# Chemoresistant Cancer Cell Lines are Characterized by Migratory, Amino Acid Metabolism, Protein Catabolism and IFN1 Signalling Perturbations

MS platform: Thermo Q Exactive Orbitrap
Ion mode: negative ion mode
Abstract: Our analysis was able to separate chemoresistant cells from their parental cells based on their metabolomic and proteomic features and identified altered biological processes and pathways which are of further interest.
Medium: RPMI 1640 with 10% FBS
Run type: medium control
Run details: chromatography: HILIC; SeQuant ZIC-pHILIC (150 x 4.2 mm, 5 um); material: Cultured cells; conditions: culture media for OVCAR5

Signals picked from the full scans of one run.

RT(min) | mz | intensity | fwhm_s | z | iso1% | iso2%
7.17 | 481.6580 | 6.6e5 | 18 | - | - | -
7.17 | 583.5246 | 6.4e5 | 4 | - | - | -
7.17 | 227.0923 | 6.3e5 | 6 | - | - | -
7.17 | 407.6560 | 6.3e5 | 12 | - | - | -
7.17 | 193.0504 | 6.2e5 | 6 | - | - | -
7.17 | 388.7270 | 6.2e5 | 31 | - | - | -
7.17 | 292.7992 | 6.1e5 | 20 | - | - | -
7.17 | 390.6992 | 5.5e5 | 23 | - | - | -
7.17 | 156.1153 | 5.2e5 | 5 | - | - | -
7.17 | 174.0225 | 5.1e5 | 5 | - | - | -
7.17 | 378.7280 | 5.0e5 | 21 | - | - | -
7.17 | 265.1470 | 4.9e5 | 34 | - | - | -
7.17 | 552.5964 | 4.6e5 | 18 | - | - | -
7.17 | 312.7922 | 4.3e5 | 18 | - | - | -
7.17 | 394.7208 | 4.1e5 | 20 | - | - | -
7.17 | 92.0672 | 3.6e5 | 18 | - | - | -
7.17 | 228.8294 | 3.2e5 | 5 | - | - | -
7.19 | 110.0245 | 2.4e6 | 4 | - | - | -
7.19 | 241.0718 | 2.2e6 | 5 | - | - | -
7.19 | 157.0866 | 1.6e6 | 5 | - | - | -
7.19 | 301.7939 | 1.5e6 | 24 | - | - | -
7.19 | 288.1558 | 1.4e6 | 6 | - | - | -
7.19 | 198.8644 | 1.3e6 | 136 | - | - | -
7.19 | 490.5951 | 1.3e6 | 8 | - | - | -
7.19 | 315.8091 | 1.3e6 | 44 | - | - | -
7.19 | 753.5114 | 1.0e6 | 7 | 1 | 53 | -
7.19 | 287.1607 | 9.2e5 | 5 | - | - | -
7.19 | 394.6954 | 8.9e5 | 33 | - | - | -
7.19 | 142.0507 | 8.7e5 | 5 | - | - | -
7.19 | 91.0219 | 7.7e5 | 10 | - | - | -
7.19 | 149.1074 | 7.4e5 | 4 | - | - | -
7.19 | 210.8629 | 6.8e5 | 28 | - | - | -
7.19 | 187.1337 | 6.7e5 | 5 | - | - | -
7.19 | 308.7961 | 6.6e5 | 18 | - | - | -
7.19 | 218.0455 | 6.4e5 | 4 | - | - | -
7.19 | 135.9706 | 5.8e5 | 9 | - | - | -
7.19 | 200.1416 | 4.7e5 | 9 | - | - | -
7.19 | 467.6584 | 4.6e5 | 9 | - | - | -
7.20 | 176.0713 | 2.0e6 | 5 | - | - | -
7.20 | 131.0711 | 1.5e6 | 5 | - | - | -
7.20 | 143.0710 | 1.4e6 | 5 | - | - | -
7.20 | 226.0175 | 1.2e6 | 4 | - | - | -
7.20 | 213.0764 | 9.3e5 | 5 | - | - | -
7.20 | 133.9916 | 7.9e5 | 4 | - | - | -
7.20 | 185.0815 | 7.5e5 | 5 | - | - | -
7.20 | 187.0971 | 7.4e5 | 5 | - | - | -
7.20 | 823.3934 | 6.7e5 | 4 | - | - | -
7.20 | 456.6617 | 6.3e5 | 73 | - | - | -
7.20 | 169.0867 | 4.1e5 | 5 | - | - | -
7.20 | 307.7609 | 4.1e5 | 27 | - | - | -
7.20 | 184.0611 | 3.5e5 | 7 | - | - | -
7.20 | 89.4870 | 3.5e5 | 5 | - | - | -
7.20 | 480.6225 | 2.9e5 | 12 | - | - | -
7.22 | 409.2355 | 2.0e6 | 5 | - | - | -
7.22 | 190.0504 | 2.0e6 | 4 | - | - | -
7.22 | 206.0455 | 2.0e6 | 4 | - | - | -
7.22 | 211.0578 | 1.9e6 | 4 | - | - | -
7.22 | 423.1216 | 1.8e6 | 4 | - | - | -
7.22 | 193.0067 | 1.8e6 | 4 | - | - | -
7.22 | 298.1897 | 1.8e6 | 4 | - | - | -
7.22 | 155.0346 | 1.8e6 | 3 | - | - | -
7.22 | 134.0608 | 1.8e6 | 3 | - | - | -
7.22 | 526.1856 | 1.8e6 | 4 | - | - | -
7.22 | 135.0448 | 1.8e6 | 4 | - | - | -
7.22 | 222.0439 | 1.7e6 | 3 | - | - | -
7.22 | 367.7291 | 1.7e6 | 99 | - | - | -
7.22 | 172.0402 | 1.6e6 | 4 | - | - | -
7.22 | 255.1131 | 1.6e6 | 3 | - | - | -
7.22 | 631.2263 | 1.5e6 | 4 | - | - | -
7.22 | 144.0663 | 1.5e6 | 4 | - | - | -
7.22 | 238.0718 | 1.4e6 | 3 | - | - | -
7.22 | 414.9694 | 1.3e6 | 5 | - | - | -
7.22 | 156.0664 | 1.2e6 | 3 | - | - | -
7.22 | 144.0452 | 1.1e6 | 4 | - | - | -
7.22 | 88.2626 | 1.1e6 | 4 | - | - | -
7.22 | 272.1239 | 1.0e6 | 5 | - | - | -
7.22 | 464.3011 | 9.5e5 | 4 | - | - | -
7.22 | 199.0609 | 9.4e5 | 5 | - | - | -
7.22 | 182.0126 | 9.2e5 | 4 | - | - | -
7.22 | 372.1553 | 8.0e5 | 4 | - | - | -
7.22 | 185.0451 | 7.9e5 | 4 | - | - | -
7.22 | 771.0257 | 7.1e5 | 4 | - | - | -
7.22 | 337.0859 | 7.1e5 | 4 | - | - | -
7.22 | 151.0397 | 6.4e5 | 5 | - | - | -
7.22 | 152.9854 | 5.2e5 | 4 | - | - | -
7.22 | 257.1754 | 4.6e5 | 3 | - | - | -
7.22 | 187.0610 | 4.3e5 | 5 | - | - | -
7.24 | 435.2505 | 2.0e6 | 5 | - | - | -
7.24 | 363.7328 | 1.6e6 | 105 | - | - | -
7.24 | 305.7624 | 1.5e6 | 47 | - | - | -
7.24 | 241.0826 | 1.4e6 | 4 | - | - | -
7.24 | 273.1318 | 1.3e6 | 4 | - | - | -
7.24 | 769.0259 | 1.1e6 | 4 | - | - | -
7.24 | 283.8537 | 9.1e5 | 5 | - | - | -
7.24 | 375.0297 | 7.5e5 | 5 | - | - | -
7.24 | 281.8557 | 7.4e5 | 4 | - | - | -
7.24 | 173.0452 | 7.3e5 | 7 | - | - | -
7.24 | 597.3863 | 6.6e5 | 4 | - | - | -
7.24 | 370.7883 | 5.8e5 | 3 | - | - | -
7.24 | 416.9679 | 5.7e5 | 5 | - | - | -
7.24 | 369.7273 | 5.7e5 | 27 | - | - | -
7.24 | 729.0855 | 5.5e5 | 4 | - | - | -
7.24 | 136.8625 | 5.5e5 | 16 | - | - | -
7.24 | 265.8876 | 2.4e5 | 4 | - | - | -
7.25 | 372.7859 | 6.7e5 | 4 | - | - | -
7.25 | 87.0450 | 2.8e5 | 8 | - | - | -
7.27 | 388.6955 | 3.1e5 | 68 | - | - | -
7.30 | 143.0346 | 4.8e5 | 40 | - | - | -
7.33 | 386.6980 | 7.4e5 | 52 | - | - | -
7.33 | 228.2041 | 3.5e5 | 9 | - | - | -
7.33 | 277.8015 | 2.4e5 | 12 | - | - | -
7.33 | 281.0985 | 2.0e5 | 26 | - | - | -
7.34 | 321.7835 | 3.6e5 | 36 | - | - | -
7.34 | 385.7216 | 1.9e5 | 26 | - | - | -
7.36 | 229.1335 | 1.1e6 | 45 | - | - | -
7.36 | 187.8836 | 2.8e5 | 14 | - | - | -
7.36 | 225.1489 | 2.1e5 | 29 | - | - | -
7.37 | 189.8729 | 1.9e5 | 19 | - | - | -
7.39 | 275.8375 | 2.4e5 | 11 | - | - | -
7.40 | 176.8675 | 7.2e5 | 29 | - | - | -
7.40 | 316.0009 | 2.3e5 | 35 | - | - | -
7.40 | 396.6579 | 1.9e5 | 8 | - | - | -
7.42 | 413.0227 | 7.0e5 | 38 | - | - | -
7.43 | 234.8493 | 3.2e5 | 18 | - | - | -
7.43 | 203.8596 | 2.6e5 | 11 | - | - | -
7.43 | 319.7853 | 2.4e5 | 63 | - | - | -
7.43 | 324.0355 | 2.2e5 | 35 | - | - | -
7.46 | 178.0176 | 2.3e6 | 18 | 1 | 5 | -
7.46 | 309.1068 | 5.0e5 | 43 | - | - | -
7.46 | 205.8007 | 4.5e5 | 9 | - | - | -
7.46 | 294.7295 | 3.4e5 | 6 | - | - | -
7.46 | 294.7108 | 3.1e5 | 7 | - | - | -
7.46 | 371.2177 | 2.6e5 | 38 | - | - | -
7.46 | 207.8652 | 2.4e5 | 15 | - | - | -
7.48 | 98.9335 | 2.2e6 | 25 | - | - | -
7.49 | 230.1375 | 2.4e5 | 40 | - | - | -
7.49 | 216.8597 | 2.1e5 | 15 | - | - | -
7.49 | 241.2169 | 1.8e5 | 45 | - | - | -
7.51 | 280.0248 | 2.4e5 | 35 | - | - | -
7.52 | 138.0557 | 4.4e5 | 17 | - | - | -
7.52 | 415.0209 | 3.8e5 | 34 | - | - | -
7.54 | 373.0829 | 4.5e5 | 36 | - | - | -
7.54 | 591.3422 | 2.7e5 | 31 | - | - | -
7.54 | 186.9053 | 2.2e5 | 21 | - | - | -
7.55 | 267.0901 | 6.0e5 | 13 | - | - | -
7.57 | 219.1064 | 4.9e5 | 38 | - | - | -
7.57 | 137.0353 | 4.0e5 | 18 | - | - | -
7.57 | 133.0414 | 3.3e5 | 15 | - | - | -
7.57 | 473.8336 | 2.6e5 | 35 | - | - | -
7.58 | 194.0460 | 2.0e5 | 16 | - | - | -
7.60 | 193.0616 | 2.2e5 | 16 | - | - | -
7.60 | 235.1697 | 1.9e5 | 30 | - | - | -
7.63 | 257.9944 | 2.3e5 | 27 | - | - | -
7.63 | 85.0293 | 2.2e5 | 21 | - | - | -
7.63 | 471.8353 | 1.9e5 | 40 | - | - | -
7.64 | 196.0724 | 3.8e5 | 36 | - | - | -
7.64 | 187.8486 | 1.9e5 | 20 | - | - | -
7.66 | 308.1150 | 1.8e6 | 48 | - | - | -
7.66 | 382.7014 | 4.1e5 | 54 | - | - | -
7.66 | 205.7996 | 3.5e5 | 7 | - | - | -
7.66 | 203.8022 | 3.4e5 | 8 | - | - | -
7.66 | 294.7092 | 2.7e5 | 6 | - | - | -
7.67 | 228.1147 | 1.9e5 | 10 | - | - | -
7.67 | 652.4925 | 1.9e5 | 16 | - | - | -
7.70 | 352.1047 | 7.6e5 | 37 | - | - | -
7.70 | 144.0298 | 3.6e5 | 17 | - | - | -
7.70 | 353.0973 | 2.3e5 | 19 | - | - | -
7.72 | 213.0116 | 3.7e5 | 15 | - | - | -
7.72 | 453.3341 | 2.1e5 | 32 | - | - | -
7.75 | 389.6908 | 1.6e6 | 79 | - | - | -
7.75 | 177.0223 | 1.6e6 | 15 | - | - | -
7.75 | 247.9985 | 1.4e6 | 13 | 1 | 13 | 46
7.75 | 150.0556 | 1.0e6 | 11 | - | - | -
7.75 | 265.9647 | 1.0e6 | 13 | - | - | -
7.75 | 204.0332 | 8.5e5 | 15 | - | - | -
7.75 | 384.6999 | 7.7e5 | 85 | - | - | -
7.75 | 176.0562 | 3.0e5 | 18 | - | - | -
7.75 | 311.9182 | 2.2e5 | 13 | - | - | -
7.77 | 475.6297 | 3.5e5 | 10 | - | - | -
7.77 | 516.3293 | 3.5e5 | 53 | - | - | -
7.77 | 401.0594 | 2.5e5 | 9 | - | - | -
7.77 | 357.1004 | 2.1e5 | 14 | - | - | -
7.77 | 477.6277 | 1.9e5 | 20 | - | - | -
7.78 | 280.7949 | 8.5e5 | 106 | - | - | -
7.78 | 267.9622 | 6.2e5 | 15 | - | - | -
7.78 | 399.0614 | 4.4e5 | 11 | - | - | -
7.78 | 243.0801 | 3.5e5 | 25 | - | - | -
7.78 | 292.7327 | 2.9e5 | 74 | - | - | -
7.78 | 296.7277 | 2.9e5 | 68 | - | - | -
7.78 | 190.0484 | 2.3e5 | 6 | - | - | -
7.80 | 203.7959 | 2.4e5 | 5 | - | - | -
7.81 | 229.9877 | 3.0e5 | 13 | - | - | -
7.81 | 309.9198 | 2.2e5 | 11 | - | - | -
7.83 | 613.3877 | 2.0e6 | 25 | 1 | 41 | 15
7.84 | 161.8843 | 3.6e5 | 40 | - | - | -
7.84 | 205.8578 | 3.4e5 | 35 | - | - | -
7.84 | 394.6601 | 2.7e5 | 36 | - | - | -
7.84 | 369.0332 | 2.4e5 | 42 | - | - | -
7.86 | 111.0197 | 9.5e5 | 11 | - | - | -
7.86 | 227.0669 | 8.2e5 | 12 | - | - | -
7.86 | 255.0883 | 5.3e5 | 18 | - | - | -
7.86 | 178.0465 | 3.4e5 | 20 | - | - | -
7.87 | 675.3886 | 9.7e5 | 25 | - | - | -
7.89 | 587.3296 | 3.7e5 | 14 | - | - | -
7.92 | 479.1958 | 2.0e6 | 16 | 1 | 27 | -
7.92 | 300.7582 | 1.2e6 | 166 | - | - | -
7.92 | 297.7659 | 1.0e6 | 157 | - | - | -
7.92 | 250.8167 | 5.3e5 | 29 | - | - | -
7.92 | 676.3915 | 4.3e5 | 23 | - | - | -
7.92 | 187.8836 | 2.6e5 | 10 | - | - | -
7.92 | 307.7608 | 2.2e5 | 21 | - | - | -
7.92 | 235.1697 | 1.9e5 | 15 | - | - | -
7.93 | 586.3270 | 1.0e6 | 16 | - | - | -
7.93 | 216.7952 | 3.7e5 | 12 | - | - | -
7.93 | 100.0401 | 2.1e5 | 12 | - | - | -
7.96 | 205.8055 | 3.0e5 | 6 | - | - | -
7.96 | 239.0938 | 2.9e5 | 20 | - | - | -
7.96 | 385.7215 | 2.1e5 | 11 | - | - | -
7.96 | 218.8582 | 1.9e5 | 34 | - | - | -
7.98 | 205.8665 | 5.6e5 | 9 | - | - | -
7.99 | 136.9278 | 2.7e5 | 38 | - | - | -
7.99 | 294.8195 | 2.0e5 | 6 | - | - | -
8.01 | 230.8530 | 1.4e6 | 69 | - | - | -
8.01 | 203.8081 | 2.4e5 | 5 | - | - | -
8.02 | 203.5579 | 2.8e5 | 16 | - | - | -
8.02 | 145.0140 | 2.5e5 | 18 | - | - | -
8.04 | 144.0663 | 9.0e5 | 58 | - | - | -
8.05 | 115.0398 | 4.9e5 | 19 | - | - | -
8.05 | 290.0125 | 2.8e5 | 33 | - | - | -
8.07 | 203.8596 | 3.0e5 | 22 | - | - | -
8.07 | 187.8486 | 1.9e5 | 12 | - | - | -
8.07 | 187.0973 | 1.9e5 | 9 | - | - | -
8.08 | 295.7681 | 1.5e6 | 147 | - | - | -
8.08 | 164.0350 | 4.6e5 | 15 | - | - | -
8.10 | 305.7278 | 3.9e5 | 40 | - | - | -
8.10 | 194.8337 | 3.7e5 | 31 | - | - | -
8.10 | 408.1228 | 3.4e5 | 14 | - | - | -
8.10 | 234.7610 | 2.5e5 | 47 | - | - | -
8.10 | 158.0818 | 1.9e5 | 19 | - | - | -
8.10 | 154.0141 | 1.9e5 | 12 | - | - | -
8.10 | 400.1107 | 1.9e5 | 19 | - | - | -
8.11 | 159.8865 | 5.2e5 | 41 | - | - | -
8.11 | 296.7972 | 3.1e5 | 12 | - | - | -
8.11 | 205.7970 | 3.1e5 | 9 | - | - | -
8.11 | 230.7658 | 1.9e5 | 29 | - | - | -
8.13 | 204.0662 | 2.4e6 | 15 | 1 | 13 | -
8.13 | 232.7633 | 3.4e5 | 38 | - | - | -
8.13 | 205.7999 | 3.2e5 | 9 | - | - | -
8.13 | 203.8015 | 2.7e5 | 12 | - | - | -
8.14 | 196.8316 | 3.7e5 | 30 | - | - | -
8.16 | 178.8657 | 7.4e5 | 30 | - | - | -
8.16 | 214.7975 | 6.7e5 | 39 | - | - | -
8.16 | 212.7997 | 4.7e5 | 35 | - | - | -
8.16 | 186.0403 | 4.6e5 | 16 | - | - | -
8.16 | 158.0456 | 2.9e5 | 15 | - | - | -
8.17 | 232.8511 | 1.2e6 | 65 | - | - | -
8.17 | 303.7301 | 4.6e5 | 49 | - | - | -
8.17 | 186.8714 | 4.5e5 | 76 | - | - | -
8.17 | 188.0348 | 2.9e5 | 15 | - | - | -
8.17 | 186.9053 | 2.7e5 | 35 | - | - | -
8.17 | 252.8149 | 2.4e5 | 69 | - | - | -
8.17 | 114.0558 | 2.1e5 | 56 | - | - | -
8.19 | 141.9204 | 9.1e5 | 30 | - | - | -
8.19 | 143.9185 | 4.7e5 | 28 | - | - | -
8.19 | 248.8191 | 4.5e5 | 33 | - | - | -
8.19 | 168.8649 | 2.0e5 | 40 | - | - | -
8.20 | 98.9335 | 2.4e6 | 33 | - | - | -
8.22 | 205.8648 | 3.6e5 | 11 | - | - | -
8.24 | 188.8696 | 4.0e5 | 76 | - | - | -
8.24 | 203.8673 | 3.1e5 | 11 | - | - | -
8.27 | 205.8057 | 3.1e5 | 13 | - | - | -
8.27 | 203.8083 | 2.8e5 | 7 | - | - | -
8.28 | 161.0452 | 6.9e5 | 24 | - | - | -
8.28 | 185.8849 | 2.3e5 | 16 | - | - | -
8.28 | 170.8629 | 2.1e5 | 33 | - | - | -
8.30 | 293.7703 | 8.9e5 | 78 | - | - | -
8.30 | 203.8185 | 3.6e5 | 65 | - | - | -
8.30 | 291.0982 | 2.3e5 | 15 | - | - | -
8.30 | 294.8185 | 2.1e5 | 7 | - | - | -
8.31 | 232.0864 | 3.2e5 | 12 | - | - | -
8.31 | 392.6626 | 2.7e5 | 22 | - | - | -
8.33 | 103.0398 | 1.6e6 | 26 | - | - | -
8.33 | 465.1802 | 1.4e6 | 15 | 1 | 22 | -
8.33 | 174.0767 | 3.5e5 | 11 | - | - | -
8.33 | 292.8008 | 2.9e5 | 23 | - | - | -
8.33 | 210.9156 | 2.9e5 | 10 | - | - | -
8.33 | 301.7321 | 2.6e5 | 58 | - | - | -
8.33 | 284.9684 | 2.5e5 | 5 | - | - | -
8.33 | 235.9367 | 2.0e5 | 8 | - | - | -
8.34 | 218.5629 | 1.2e6 | 17 | - | - | -
8.34 | 281.0621 | 9.0e5 | 10 | - | - | -
8.34 | 190.9520 | 8.3e5 | 8 | - | - | -
8.34 | 208.9180 | 3.9e5 | 9 | - | - | -
8.36 | 192.9502 | 3.6e5 | 9 | - | - | -
8.37 | 118.9333 | 1.9e5 | 58 | - | - | -
8.39 | 219.0641 | 2.2e5 | 23 | - | - | -
8.40 | 203.8027 | 2.8e5 | 9 | - | - | -
8.40 | 181.0172 | 2.7e5 | 15 | - | - | -
8.40 | 280.0247 | 2.6e5 | 8 | - | - | -
8.40 | 205.8003 | 2.5e5 | 7 | - | - | -
8.42 | 294.7991 | 4.6e5 | 25 | - | - | -
8.42 | 672.4366 | 3.8e5 | 10 | - | - | -
8.42 | 316.0009 | 3.2e5 | 13 | - | - | -
8.42 | 235.1699 | 1.9e5 | 5 | - | - | -
8.43 | 317.9992 | 2.6e5 | 8 | - | - | -
8.43 | 591.3421 | 2.2e5 | 26 | - | - | -
8.43 | 385.7215 | 1.9e5 | 34 | - | - | -
8.45 | 438.1332 | 1.3e6 | 15 | 1 | 23 | -
8.45 | 473.6316 | 2.0e5 | 25 | - | - | -
8.46 | 437.2131 | 5.3e5 | 7 | - | - | -
8.46 | 195.1136 | 2.0e5 | 8 | - | - | -
8.48 | 203.8682 | 4.7e5 | 12 | - | - | -
8.48 | 205.8649 | 4.4e5 | 5 | - | - | -
8.48 | 130.0506 | 2.1e5 | 39 | - | - | -
8.49 | 249.0622 | 3.2e5 | 15 | - | - | -
8.49 | 299.7630 | 2.9e5 | 33 | - | - | -
8.49 | 267.0901 | 2.5e5 | 12 | - | - | -
8.49 | 139.9171 | 1.9e5 | 5 | - | - | -
8.51 | 281.0985 | 1.2e6 | 12 | - | - | -
8.52 | 221.1042 | 6.7e5 | 14 | - | - | -
8.52 | 212.0018 | 2.1e5 | 15 | - | - | -
8.55 | 479.1594 | 6.5e5 | 14 | - | - | -
8.55 | 239.0763 | 6.0e5 | 10 | - | - | -
8.55 | 307.0461 | 4.9e5 | 4 | - | - | -
8.55 | 222.0966 | 4.3e5 | 15 | - | - | -
8.57 | 570.2117 | 1.9e6 | 13 | 1 | 32 | 36
8.57 | 307.1602 | 4.9e5 | 5 | - | - | -
8.57 | 440.0344 | 3.3e5 | 16 | - | - | -
8.57 | 725.1929 | 2.8e5 | 20 | - | - | -
8.57 | 567.5560 | 2.6e5 | 52 | - | - | -
8.58 | 415.0212 | 1.4e6 | 21 | 1 | 20 | -
8.58 | 373.0829 | 1.1e6 | 27 | 1 | 25 | -
8.58 | 628.8625 | 9.2e5 | 15 | - | - | -
8.58 | 324.0355 | 8.3e5 | 20 | - | - | -
8.58 | 503.9537 | 4.7e5 | 18 | - | - | -
8.58 | 457.9659 | 4.1e5 | 13 | - | - | -
8.58 | 220.0897 | 2.1e5 | 12 | - | - | -
8.58 | 194.8771 | 2.0e5 | 10 | - | - | -
8.60 | 539.9298 | 1.4e6 | 15 | 1 | 22 | 45
8.60 | 630.8609 | 7.5e5 | 12 | - | - | -
8.60 | 137.0717 | 7.1e5 | 15 | - | - | -
8.60 | 706.2116 | 5.8e5 | 13 | - | - | -
8.60 | 626.8644 | 5.7e5 | 15 | - | - | -
8.60 | 501.9558 | 5.6e5 | 14 | - | - | -
8.60 | 371.0313 | 4.5e5 | 14 | - | - | -
8.60 | 164.0020 | 3.7e5 | 8 | - | - | -
8.60 | 218.8278 | 2.8e5 | 24 | - | - | -
8.60 | 491.1147 | 2.7e5 | 9 | - | - | -
8.60 | 632.8589 | 2.2e5 | 15 | - | - | -
8.60 | 217.1079 | 2.0e5 | 8 | - | - | -
8.60 | 92.0672 | 1.9e5 | 47 | - | - | -
8.61 | 243.0800 | 1.2e6 | 14 | - | - | -
8.61 | 117.0343 | 1.2e6 | 15 | 1 | 17 | -
8.61 | 188.0626 | 7.0e5 | 14 | - | - | -
8.61 | 325.0428 | 4.9e5 | 20 | - | - | -
8.61 | 326.0337 | 4.5e5 | 15 | - | - | -
8.61 | 546.8980 | 3.0e5 | 15 | - | - | -
8.61 | 384.9016 | 2.9e5 | 16 | - | - | -
8.61 | 454.6636 | 2.2e5 | 10 | - | - | -
8.61 | 177.0917 | 2.0e5 | 36 | - | - | -
8.61 | 143.1073 | 2.0e5 | 6 | - | - | -
8.61 | 176.0445 | 1.9e5 | 6 | - | - | -
8.63 | 369.0336 | 6.4e5 | 21 | - | - | -
8.63 | 721.1423 | 6.2e5 | 12 | 1 | 44 | 69
8.63 | 307.0637 | 4.8e5 | 16 | - | - | -
8.63 | 548.8967 | 3.7e5 | 15 | - | - | -
8.63 | 257.9945 | 3.3e5 | 21 | - | - | -
8.63 | 765.1243 | 2.0e5 | 17 | - | - | -
8.64 | 537.9321 | 1.1e6 | 13 | 1 | 30 | -
8.64 | 306.1038 | 8.8e5 | 13 | - | - | -
8.64 | 263.0983 | 5.0e5 | 15 | - | - | -
8.64 | 153.0523 | 4.9e5 | 14 | - | - | -
8.64 | 431.0244 | 3.3e5 | 21 | - | - | -
8.64 | 433.0220 | 2.8e5 | 20 | - | - | -
8.64 | 677.1524 | 2.5e5 | 13 | - | - | -
8.64 | 158.0608 | 2.3e5 | 17 | - | - | -
8.64 | 91.0550 | 2.0e5 | 15 | - | - | -
8.66 | 273.1241 | 1.4e6 | 16 | 1 | 23 | -
8.66 | 405.0102 | 7.6e5 | 18 | - | - | -
8.66 | 407.0075 | 6.1e5 | 19 | - | - | -
8.66 | 414.0254 | 6.0e5 | 19 | - | - | -
8.66 | 200.0021 | 5.1e5 | 14 | - | - | -
8.66 | 562.1888 | 3.7e5 | 13 | - | - | -
8.66 | 629.8643 | 2.8e5 | 16 | - | - | -
8.66 | 137.9535 | 2.4e5 | 95 | - | - | -
8.66 | 1029.6031 | 2.1e5 | 11 | - | - | -
8.67 | 414.0973 | 5.8e5 | 15 | - | - | -
8.67 | 348.9250 | 2.6e5 | 13 | - | - | -
8.67 | 229.7905 | 2.4e5 | 16 | - | - | -
8.67 | 87.0086 | 2.2e5 | 25 | - | - | -
8.67 | 175.0602 | 1.9e5 | 21 | - | - | -
8.69 | 196.0725 | 1.3e6 | 15 | - | - | -
8.69 | 459.9643 | 3.2e5 | 19 | - | - | -
8.69 | 303.7915 | 2.2e5 | 9 | - | - | -
8.70 | 803.4367 | 6.7e5 | 21 | 1 | 53 | -
8.70 | 475.8312 | 4.5e5 | 15 | - | - | -
8.72 | 203.8690 | 5.3e5 | 16 | - | - | -
8.72 | 382.9035 | 2.6e5 | 15 | - | - | -
8.72 | 346.9260 | 2.3e5 | 13 | - | - | -
8.72 | 597.3859 | 2.3e5 | 61 | - | - | -
